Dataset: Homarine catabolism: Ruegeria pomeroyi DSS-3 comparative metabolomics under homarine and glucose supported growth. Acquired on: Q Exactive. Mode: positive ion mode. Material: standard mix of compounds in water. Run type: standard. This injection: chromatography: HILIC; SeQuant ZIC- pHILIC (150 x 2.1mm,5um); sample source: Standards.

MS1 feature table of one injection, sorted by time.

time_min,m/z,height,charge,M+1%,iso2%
9.90,871.3271,1.4e5,-,-,-
9.90,464.1361,1.0e5,-,-,-
9.90,105.0439,5.7e4,-,-,-
9.91,205.0901,1.1e5,-,-,-
9.91,586.2453,8.9e4,-,-,-
9.93,277.1992,1.5e5,-,-,-
9.93,528.2400,1.1e5,-,-,-
9.95,185.0922,1.5e5,-,-,-
9.95,872.3298,8.4e4,-,-,-
9.95,180.1594,5.1e4,-,-,-
9.95,111.0920,4.7e4,-,-,-
9.96,470.2344,1.0e5,-,-,-
9.96,165.0709,7.7e4,-,-,-
9.96,190.0499,5.8e4,-,-,-
9.96,396.3948,5.1e4,-,-,-
9.98,407.1659,1.5e5,-,-,-
9.98,390.0185,6.5e4,-,-,-
9.98,163.0329,5.8e4,-,-,-
10.01,483.2297,1.3e5,-,-,-
10.01,139.1230,9.1e4,-,-,-
10.01,235.0806,5.0e4,-,-,-
10.01,62.9825,5.0e4,-,-,-
10.01,62.0192,4.3e4,-,-,-
10.02,586.1768,1.1e5,-,-,-
10.02,135.4560,5.4e4,-,-,-
10.04,691.1020,1.1e5,-,-,-
10.04,164.1434,1.1e5,-,-,-
10.04,285.0932,6.4e4,-,-,-
10.04,315.1583,5.8e4,-,-,-
10.05,114.0552,7.0e4,-,-,-
10.05,665.2989,4.9e4,-,-,-
10.07,61.0114,6.6e4,-,-,-
10.07,250.9879,6.0e4,-,-,-
10.07,279.1590,4.4e4,-,-,-
10.08,134.6405,8.8e4,-,-,-
10.10,343.2955,6.6e4,-,-,-
10.10,304.1254,6.3e4,-,-,-
10.10,220.1332,5.0e4,-,-,-
10.10,172.0968,3.5e4,-,-,-
10.12,137.0543,1.1e5,-,-,-
